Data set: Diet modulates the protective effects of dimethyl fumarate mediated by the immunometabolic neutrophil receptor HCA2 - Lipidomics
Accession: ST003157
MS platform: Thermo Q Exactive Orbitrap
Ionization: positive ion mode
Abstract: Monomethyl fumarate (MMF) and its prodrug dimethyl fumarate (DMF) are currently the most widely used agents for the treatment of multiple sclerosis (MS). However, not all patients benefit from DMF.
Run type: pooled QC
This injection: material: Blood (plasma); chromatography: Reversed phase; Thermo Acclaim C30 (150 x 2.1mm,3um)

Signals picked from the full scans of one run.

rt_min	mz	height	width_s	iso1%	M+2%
3.54	835.544	2.2e6	20	74	-
3.54	782.468	1.9e6	16	55	-
3.54	571.713	1.6e6	26	107	-
3.54	813.530	1.5e6	14	114	-
3.54	791.518	1.4e6	14	65	-
3.54	751.942	1.3e6	16	76	-
3.54	679.412	1.1e6	11	-	-
3.54	769.505	1.1e6	14	51	-
3.54	1282.747	5.6e5	15	-	-
3.54	1326.772	5.6e5	14	-	-
3.54	784.572	5.3e5	16	-	-
3.54	872.621	4.6e5	14	-	-
3.54	581.047	4.4e5	14	-	-
3.54	829.516	2.5e5	18	-	-
3.59	586.387	4.4e6	16	90	-
3.59	796.012	2.4e6	18	49	-
3.59	818.025	2.3e6	18	123	-
3.59	862.051	2.0e6	19	126	-
3.59	760.457	7.7e5	14	-	-
3.59	729.929	6.0e5	14	-	-
3.59	598.382	5.8e5	13	-	-
3.59	747.492	5.3e5	15	103	-
3.59	389.970	4.4e5	24	-	-
3.59	740.546	3.2e5	15	-	-
3.59	869.051	2.8e5	15	-	-
3.63	532.334	4.6e6	13	27	-
3.63	473.261	1.4e6	13	21	-
3.63	492.341	8.9e5	15	-	-
3.63	445.266	7.9e5	18	-	-
3.63	1238.723	7.0e5	21	-	-
3.63	632.166	5.4e5	20	-	-
3.63	730.476	3.5e5	18	-	-
3.63	302.017	3.1e5	18	-	-
3.68	760.500	6.6e6	15	75	-
3.68	774.000	2.1e6	15	75	-
3.68	614.177	1.4e6	19	29	-
3.68	751.987	1.1e6	15	78	-
3.68	1194.697	8.8e5	18	35	-
3.68	1125.518	5.9e5	10	-	-
3.68	557.037	5.6e5	15	119	-
3.68	684.160	5.2e5	20	41	-
3.68	698.211	3.7e5	17	-	-
3.68	707.959	3.7e5	12	-	-
3.68	706.142	3.7e5	12	-	-
3.71	738.488	3.6e6	15	81	-
3.71	676.230	2.4e6	19	47	-
3.71	530.355	1.0e6	12	41	-
3.71	657.199	6.6e5	20	38	-
3.71	1106.646	6.4e5	21	-	-
3.71	1150.672	6.2e5	15	59	-
3.71	556.393	4.6e5	9	-	-
3.71	775.503	4.0e5	10	-	-
3.71	471.282	3.5e5	9	-	-
3.76	536.368	4.1e6	13	32	-
3.76	716.475	2.4e6	12	58	-
3.76	369.382	1.1e6	9	-	-
3.76	694.462	1.1e6	13	83	-
3.76	672.449	6.5e5	9	50	-
3.76	558.350	5.2e5	15	-	-
3.76	601.331	5.1e5	11	-	-
3.76	411.169	3.7e5	9	-	-
3.76	656.165	3.0e5	13	-	-
3.80	554.173	4.4e6	9	49	31
3.80	371.099	4.3e6	11	31	-
3.80	355.068	2.4e6	9	-	-
3.83	478.436	1.1e6	8	-	-
3.83	299.256	7.7e5	8	-	-
3.86	650.435	5.1e6	11	36	-
3.86	1139.535	3.6e6	18	72	-
3.86	574.383	2.2e6	10	-	-
3.86	428.371	2.1e6	8	40	-
3.86	891.351	1.5e6	8	-	-
3.86	1161.517	1.5e6	8	-	-
3.86	913.333	1.0e6	8	-	-
3.86	804.600	8.3e5	8	-	-
3.89	562.324	5.5e6	22	33	-
3.89	672.417	1.2e6	8	-	-
3.89	615.340	1.0e6	10	-	-
3.89	682.324	9.5e5	8	-	-
3.89	256.298	5.8e5	17	-	-
3.92	600.399	1.4e6	6	-	-
3.92	549.358	9.4e5	8	-	-
3.98	1137.698	7.1e6	19	58	-
3.98	524.421	3.7e6	16	-	-
3.98	1661.056	2.9e6	10	127	-
3.98	489.283	1.5e6	17	-	-
4.01	1365.888	4.7e6	10	112	-
4.01	808.030	3.0e6	12	125	-
4.01	1103.706	2.9e6	14	120	-
4.01	341.303	2.4e6	16	-	-
4.01	915.599	1.5e6	16	-	-
4.06	524.335	8.0e6	14	-	-
4.06	1073.744	7.6e6	10	74	-
4.06	1085.681	3.6e6	12	43	-
4.09	1095.726	3.7e6	12	-	-
4.12	482.322	6.5e6	15	31	-
4.15	572.365	4.3e6	16	30	-
4.15	614.337	2.8e6	13	-	-
4.15	682.325	9.2e5	6	-	-
4.15	504.303	8.4e5	5	-	-
4.17	594.409	1.7e6	9	28	-
4.17	526.285	8.9e5	8	-	-
4.17	616.390	7.3e5	6	-	-
4.17	518.319	6.0e5	6	-	-
4.17	544.336	5.8e5	6	-	-
4.17	617.177	5.4e5	11	-	-
4.17	302.017	2.5e5	7	-	-
4.20	576.400	7.7e5	9	-	-
4.20	604.308	3.4e5	5	-	-
4.20	338.340	3.3e5	42	24	-
4.20	598.381	1.9e5	9	-	-
4.22	386.323	4.1e5	7	-	-
4.22	1018.680	2.4e5	4	-	-
4.22	362.301	2.2e5	7	-	-
4.25	408.306	5.2e5	7	25	-
4.25	431.382	4.7e5	7	37	-
4.25	266.171	2.0e5	6	-	-
4.27	628.192	5.4e6	7	53	44
4.27	656.223	5.4e5	7	65	42
4.27	371.099	5.4e5	7	28	-
4.27	355.068	3.6e5	7	-	-
4.27	996.669	2.3e5	11	79	-
4.27	424.280	2.3e5	7	-	-
4.27	445.117	2.2e5	6	-	-
4.27	974.657	2.2e5	11	83	-
4.27	366.217	1.9e5	7	-	-
4.30	585.268	7.1e5	8	46	-
4.30	633.147	2.7e5	7	-	-
4.30	694.462	2.4e5	7	-	-
4.30	732.478	2.0e5	10	41	-
4.30	1019.185	1.8e5	11	-	-
4.32	508.374	7.5e5	10	29	-
4.32	440.290	1.9e5	8	-	-
4.34	952.644	2.0e5	13	106	-
4.37	930.631	2.0e5	14	45	-
4.39	560.366	2.7e6	10	33	6
4.39	520.374	4.0e5	9	34	-
4.39	664.452	3.4e5	13	41	-
4.41	510.390	5.5e6	10	27	5
4.41	489.311	1.3e6	7	33	6
4.41	511.293	1.0e6	9	36	-
4.41	501.293	6.8e5	10	21	-
4.41	532.372	5.8e5	10	29	66
4.41	466.327	2.7e5	9	27	-
4.41	564.400	2.5e5	10	27	-
4.41	473.298	2.2e5	10	22	-
4.41	527.266	1.7e5	6	-	-
4.44	710.195	8.6e5	8	53	43
4.44	431.383	5.3e5	9	-	-
4.44	536.406	3.4e5	10	26	-
4.44	602.416	2.9e5	10	39	-
4.44	896.612	2.4e5	6	62	-
4.44	793.625	2.4e5	6	45	-
4.44	424.280	2.3e5	9	-	-
4.44	362.301	2.2e5	8	-	-
4.44	266.171	1.8e5	6	-	-
4.49	832.633	2.4e5	7	45	-
4.52	678.469	1.6e6	12	43	11
4.52	788.608	3.2e5	9	49	-
4.52	700.450	2.2e5	10	42	-
4.57	744.582	3.8e5	9	39	-
4.59	672.461	3.5e5	12	37	-
4.59	503.327	2.6e5	13	34	-
4.59	456.403	1.9e5	10	35	-
4.59	562.422	1.7e5	13	39	-
4.61	700.556	3.9e5	9	38	-
4.66	656.529	3.6e5	10	41	-
4.68	971.561	3.5e5	9	58	-
4.71	955.589	1.1e6	9	61	-
4.71	950.635	9.1e5	9	71	23
4.71	727.500	8.1e5	7	37	-
4.71	720.456	6.3e5	9	47	-
4.71	705.518	5.4e5	10	41	-
4.71	698.474	4.2e5	9	47	-
4.71	615.458	3.5e5	9	33	-
4.73	546.352	2.8e6	11	27	4
4.73	487.278	6.2e5	11	30	-
4.73	518.321	5.4e5	11	37	-
4.73	1029.675	4.4e5	8	49	-
4.73	544.337	4.2e5	11	33	-
4.73	455.333	2.9e5	9	-	-
4.73	612.503	2.9e5	9	38	-
4.73	542.320	2.6e5	11	35	-
4.73	437.359	2.4e5	7	-	-
4.73	704.485	2.3e5	11	40	-
4.73	339.153	2.0e5	10	-	-
4.73	656.470	1.9e5	7	-	-
4.73	457.959	1.8e5	46	-	-
4.73	459.247	1.8e5	10	-	-
4.80	790.557	5.0e5	13	39	16
4.80	812.540	3.2e5	12	49	-
4.80	568.477	2.7e5	9	33	-
4.80	626.414	1.7e5	7	-	-
4.82	574.383	7.9e6	9	32	6
4.82	578.416	3.1e6	9	38	8
4.82	641.461	2.1e6	7	37	8
4.82	600.398	1.8e6	9	30	6
4.82	515.309	1.2e6	7	31	-
4.82	590.357	4.0e5	6	27	-
4.82	642.370	3.3e5	7	35	-
